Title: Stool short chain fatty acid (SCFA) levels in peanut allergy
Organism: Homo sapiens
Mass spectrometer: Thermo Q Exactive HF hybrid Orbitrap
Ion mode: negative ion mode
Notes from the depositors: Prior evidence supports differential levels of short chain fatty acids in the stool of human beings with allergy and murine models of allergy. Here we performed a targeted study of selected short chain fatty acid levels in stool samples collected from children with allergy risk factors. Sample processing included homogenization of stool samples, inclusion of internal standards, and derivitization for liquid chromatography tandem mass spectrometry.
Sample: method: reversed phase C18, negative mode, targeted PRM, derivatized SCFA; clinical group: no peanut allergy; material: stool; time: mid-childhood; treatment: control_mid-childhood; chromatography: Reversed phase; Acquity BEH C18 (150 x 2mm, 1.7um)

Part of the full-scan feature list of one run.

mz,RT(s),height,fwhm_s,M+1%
332.8689,242,2.3e4,4,-
335.8614,242,1.6e4,3,-
411.8807,242,1.5e4,3,-
254.8431,242,1.2e4,2,-
400.8564,242,1.0e4,4,-
408.8229,243,2.0e4,3,-
232.7635,243,1.9e4,2,-
332.8595,243,1.9e4,4,-
349.8667,243,1.9e4,2,-
271.9240,243,1.4e4,2,-
416.7993,243,1.1e4,3,-
474.8334,244,2.4e4,4,-
310.8637,244,2.2e4,4,-
332.8465,244,2.2e4,3,-
311.8331,244,2.0e4,5,-
388.8414,244,1.8e4,2,-
325.8437,244,1.8e4,4,-
379.8204,244,1.8e4,6,-
224.8606,244,1.6e4,6,-
385.8331,244,1.6e4,3,-
208.8241,244,1.5e4,2,-
274.8855,244,1.1e4,3,-
253.9032,244,1.1e4,3,-
233.8555,244,1.0e4,3,-
251.8216,244,2.2e4,4,-
388.8000,244,1.5e4,4,-
259.8554,244,1.4e4,3,-
363.8755,244,1.4e4,10,-
253.8602,245,2.2e4,8,-
325.9061,245,2.2e4,15,-
174.9253,245,2.0e4,6,-
193.9258,245,1.9e4,10,-
200.8799,245,1.6e4,9,-
204.9362,245,1.6e4,10,-
342.8547,245,2.3e4,5,-
345.8935,245,2.1e4,8,-
319.8092,245,1.8e4,5,-
206.8394,245,1.7e4,17,-
200.8893,245,1.6e4,6,-
150.9333,245,1.6e4,7,-
